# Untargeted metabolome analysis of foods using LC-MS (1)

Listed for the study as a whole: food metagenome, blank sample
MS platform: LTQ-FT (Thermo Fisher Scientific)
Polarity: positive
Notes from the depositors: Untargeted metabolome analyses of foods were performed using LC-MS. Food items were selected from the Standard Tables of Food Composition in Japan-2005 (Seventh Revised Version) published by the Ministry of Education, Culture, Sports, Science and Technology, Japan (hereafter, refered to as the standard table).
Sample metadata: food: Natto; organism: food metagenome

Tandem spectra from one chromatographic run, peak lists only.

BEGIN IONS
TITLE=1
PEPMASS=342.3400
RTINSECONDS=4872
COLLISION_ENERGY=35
109.053 4
121.103 2
122.011 3
145.179 2
151.163 3
155.119 6
167.184 2
171.216 3
211.072 4
219.219 2
247.247 2
248.267 3
257.045 6
260.302 2
279.161 7
293.310 17
302.969 3
306.179 5
308.316 2
310.989 4
324.399 100
333.367 2
END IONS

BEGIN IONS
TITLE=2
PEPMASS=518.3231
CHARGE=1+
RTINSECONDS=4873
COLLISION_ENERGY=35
183.968 17
486.833 1
500.454 100
END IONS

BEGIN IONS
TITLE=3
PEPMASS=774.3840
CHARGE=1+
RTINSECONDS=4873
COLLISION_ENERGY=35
245.053 3
263.169 6
319.195 1
337.212 11
338.181 6
347.055 3
365.153 42
366.245 12
410.241 21
411.288 8
494.543 4
495.339 3
512.196 100
513.270 77
516.107 4
699.434 1
713.323 4
714.340 2
728.471 2
746.933 1
756.822 4
757.676 4
END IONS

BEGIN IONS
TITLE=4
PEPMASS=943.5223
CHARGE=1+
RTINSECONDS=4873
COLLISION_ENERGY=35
461.400 20
525.227 22
591.361 9
689.862 13
698.589 69
713.077 29
729.330 8
758.607 21
779.063 30
828.487 73
847.010 8
856.318 10
858.518 20
883.684 62
884.782 13
896.963 12
925.661 100
926.370 5
END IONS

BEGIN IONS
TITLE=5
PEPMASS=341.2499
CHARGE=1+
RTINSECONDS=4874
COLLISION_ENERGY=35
121.010 2
134.977 2
146.961 2
160.836 3
175.188 1
183.109 1
187.061 2
191.213 2
211.065 3
217.135 2
231.030 1
241.022 1
245.260 2
247.293 3
295.139 3
299.235 1
305.262 2
323.316 100
324.878 1
332.728 1
END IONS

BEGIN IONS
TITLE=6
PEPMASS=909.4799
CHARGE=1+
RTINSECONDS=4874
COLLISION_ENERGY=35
330.653 16
587.231 16
617.572 33
620.922 20
671.900 20
675.660 25
677.480 15
687.715 15
698.501 31
699.179 23
752.985 36
777.663 45
783.110 18
790.559 15
813.151 29
843.490 16
845.587 17
852.492 100
865.651 29
874.386 43
891.044 23
896.642 27
END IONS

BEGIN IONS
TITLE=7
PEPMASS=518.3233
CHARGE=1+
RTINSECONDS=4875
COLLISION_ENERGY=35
184.081 17
500.395 100
END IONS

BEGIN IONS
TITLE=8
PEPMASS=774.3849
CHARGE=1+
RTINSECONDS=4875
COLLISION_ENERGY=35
263.122 7
295.129 2
337.231 10
338.228 3
347.144 3
348.185 2
365.258 39
366.266 21
410.183 14
411.256 11
495.286 3
512.219 100
513.234 92
558.380 3
589.440 2
591.371 2
610.471 2
645.493 3
714.118 3
743.730 4
756.688 3
757.626 10
END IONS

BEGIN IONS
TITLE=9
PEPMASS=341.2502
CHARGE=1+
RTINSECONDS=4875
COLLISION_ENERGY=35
108.993 2
146.919 3
163.070 2
172.138 1
203.223 2
247.266 2
285.150 2
295.231 1
299.158 1
305.190 3
323.292 100
END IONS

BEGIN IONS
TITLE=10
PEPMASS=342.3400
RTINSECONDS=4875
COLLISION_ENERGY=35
283.313 100
293.221 3
324.291 16
END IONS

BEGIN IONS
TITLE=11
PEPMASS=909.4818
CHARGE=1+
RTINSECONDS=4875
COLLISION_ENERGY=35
365.341 32
541.491 34
556.244 35
613.461 53
614.446 48
615.831 30
621.553 28
626.932 73
665.477 50
679.254 31
699.880 27
712.841 34
723.723 53
784.547 25
795.819 71
846.107 44
852.677 43
858.309 27
889.366 32
891.084 100
891.781 80
897.363 96
END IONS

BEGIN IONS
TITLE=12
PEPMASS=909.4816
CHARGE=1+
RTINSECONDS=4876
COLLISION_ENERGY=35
373.217 23
407.227 5
435.305 7
471.287 15
565.209 8
583.293 12
648.715 32
651.273 16
699.739 6
707.751 43
737.101 51
746.024 5
762.826 7
780.238 8
806.261 10
865.625 15
880.455 27
891.516 100
892.467 9
894.567 8
898.459 15
END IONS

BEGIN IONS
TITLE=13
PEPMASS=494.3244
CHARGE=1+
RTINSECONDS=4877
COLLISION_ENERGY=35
166.012 5
184.035 69
251.057 2
262.989 1
305.119 2
347.036 2
348.945 2
356.252 1
363.276 5
364.704 3
381.383 3
395.305 2
428.329 4
437.846 4
453.292 1
462.339 6
466.216 1
472.410 2
476.406 100
477.527 3
478.512 2
484.940 6
END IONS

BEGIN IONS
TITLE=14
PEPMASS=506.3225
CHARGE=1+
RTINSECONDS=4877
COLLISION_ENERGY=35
184.065 22
281.231 3
299.289 2
323.331 2
326.877 1
374.977 3
390.074 2
399.233 1
408.439 6
439.294 2
443.431 2
484.413 3
488.468 100
492.557 2
497.323 6
END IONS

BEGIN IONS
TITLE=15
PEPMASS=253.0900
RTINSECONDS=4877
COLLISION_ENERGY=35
122.945 7
127.014 4
140.989 4
144.030 8
149.107 8
150.987 55
152.125 14
152.910 6
167.159 5
178.976 7
181.780 4
185.108 6
192.891 4
195.085 8
196.917 10
206.153 12
206.992 5
217.048 19
224.968 13
232.078 8
235.004 100
238.117 18
END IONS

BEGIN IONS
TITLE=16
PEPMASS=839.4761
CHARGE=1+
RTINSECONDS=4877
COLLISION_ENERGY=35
423.514 6
563.455 40
624.677 6
629.413 100
655.171 4
660.225 4
662.962 4
668.548 3
678.211 3
696.858 5
709.817 4
718.955 3
734.902 3
739.573 7
775.489 20
780.528 9
783.636 4
791.286 4
823.486 9
824.839 4
826.144 5
829.225 8
END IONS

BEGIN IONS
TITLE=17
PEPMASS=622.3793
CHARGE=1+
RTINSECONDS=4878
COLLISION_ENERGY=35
293.278 12
315.186 11
378.282 19
387.343 11
389.432 8
407.482 24
425.253 100
457.396 3
471.387 9
509.571 27
521.916 5
537.332 7
544.275 3
545.337 15
549.214 11
569.194 10
577.417 8
578.442 7
587.393 14
598.294 9
604.423 10
605.154 21
END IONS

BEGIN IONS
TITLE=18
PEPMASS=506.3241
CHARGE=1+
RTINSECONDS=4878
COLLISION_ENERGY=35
183.957 11
219.121 1
267.889 1
277.296 1
279.215 5
323.362 4
353.026 2
357.258 1
431.969 5
470.794 2
472.545 3
488.397 100
END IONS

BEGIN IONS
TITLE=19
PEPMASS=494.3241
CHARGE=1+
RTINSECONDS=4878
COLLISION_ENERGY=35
184.086 79
269.936 3
301.118 1
328.950 1
330.373 2
349.285 2
362.729 2
363.438 2
364.133 2
369.724 3
371.840 2
413.198 1
414.029 2
436.861 2
444.252 4
448.312 3
449.204 1
460.965 3
462.231 5
466.274 3
476.400 100
477.420 1
END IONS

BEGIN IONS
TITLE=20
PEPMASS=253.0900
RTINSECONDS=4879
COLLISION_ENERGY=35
130.149 12
137.006 4
155.061 16
192.965 12
197.131 24
207.217 14
224.911 21
235.187 100
238.218 4
253.090 27
END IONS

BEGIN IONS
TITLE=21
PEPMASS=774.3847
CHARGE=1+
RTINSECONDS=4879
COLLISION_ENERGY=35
263.111 5
337.194 10
338.340 9
348.232 3
365.155 21
366.132 27
367.286 16
410.230 12
411.259 14
412.220 9
494.358 7
495.032 4
512.300 39
513.234 100
514.281 63
614.447 4
645.352 5
689.627 3
721.693 4
746.517 3
758.410 9
767.076 6
END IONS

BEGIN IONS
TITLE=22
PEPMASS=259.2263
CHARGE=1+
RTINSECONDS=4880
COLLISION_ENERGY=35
127.036 4
129.174 7
131.880 4
146.088 9
159.209 2
175.112 5
176.180 7
181.131 13
184.952 4
187.916 2
189.228 16
201.159 11
213.119 13
216.246 16
217.104 10
231.147 33
241.255 100
242.120 20
243.948 8
END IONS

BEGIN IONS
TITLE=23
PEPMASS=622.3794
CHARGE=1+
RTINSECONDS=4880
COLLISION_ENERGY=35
239.256 27
244.105 28
291.223 25
310.886 11
317.050 17
353.429 59
370.231 27
373.358 13
389.342 23
407.264 100
424.746 32
425.403 57
442.267 23
508.297 6
508.959 51
520.508 9
567.741 24
569.748 6
578.186 36
587.727 19
604.510 14
END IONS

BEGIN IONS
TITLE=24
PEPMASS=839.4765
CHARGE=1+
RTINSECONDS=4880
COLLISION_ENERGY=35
351.291 24
386.312 9
404.401 32
405.315 25
423.273 100
507.560 22
561.674 15
577.260 13
581.583 90
598.730 21
599.455 16
655.583 17
673.961 12
707.694 12
710.379 29
738.172 9
755.300 34
776.469 11
792.643 14
799.045 9
807.128 11
821.311 63
END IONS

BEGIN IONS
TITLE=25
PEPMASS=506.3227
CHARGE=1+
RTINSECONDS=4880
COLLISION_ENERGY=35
153.084 3
183.928 11
247.251 1
318.870 2
340.380 3
357.218 2
417.090 2
432.844 1
439.739 2
488.500 100
END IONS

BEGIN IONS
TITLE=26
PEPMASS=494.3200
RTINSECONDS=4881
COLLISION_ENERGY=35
183.978 65
199.226 5
293.225 1
301.182 3
345.351 3
352.160 2
359.295 2
362.074 1
363.239 10
376.729 2
407.782 2
431.247 1
434.793 1
449.388 3
465.490 4
473.046 6
475.325 13
476.477 100
485.252 5
487.713 2
END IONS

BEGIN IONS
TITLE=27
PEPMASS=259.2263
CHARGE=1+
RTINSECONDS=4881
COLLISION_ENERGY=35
113.913 5
118.148 4
126.962 6
131.909 3
146.067 4
172.923 2
174.025 9
179.093 5
184.134 2
184.867 10
200.012 3
203.139 5
212.975 22
217.093 7
231.263 19
234.245 3
241.231 100
242.154 6
END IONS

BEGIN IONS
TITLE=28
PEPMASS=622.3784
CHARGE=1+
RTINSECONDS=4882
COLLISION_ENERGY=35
261.209 3
262.042 5
288.287 8
361.169 3
371.104 6
389.324 45
407.171 78
425.120 100
450.024 4
457.068 2
489.768 5
508.837 11
522.135 3
533.481 11
547.193 4
559.704 8
569.226 9
577.582 7
587.308 12
604.303 22
605.121 4
612.415 25
END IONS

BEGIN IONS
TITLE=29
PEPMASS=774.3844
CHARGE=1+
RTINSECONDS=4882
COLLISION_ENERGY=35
320.069 9
338.189 15
348.198 18
365.044 20
366.133 69
367.406 8
402.360 10
410.408 16
411.294 36
440.498 7
512.413 53
513.373 100
514.166 43
516.776 8
590.341 7
601.653 13
627.323 8
646.294 10
685.976 6
749.873 7
753.073 14
757.271 10
END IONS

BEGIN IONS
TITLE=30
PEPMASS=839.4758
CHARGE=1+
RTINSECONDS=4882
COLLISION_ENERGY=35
255.747 31
483.248 28
581.503 77
599.506 19
634.044 76
731.197 100
801.514 40
803.535 16
820.743 41
822.022 15
826.997 61
END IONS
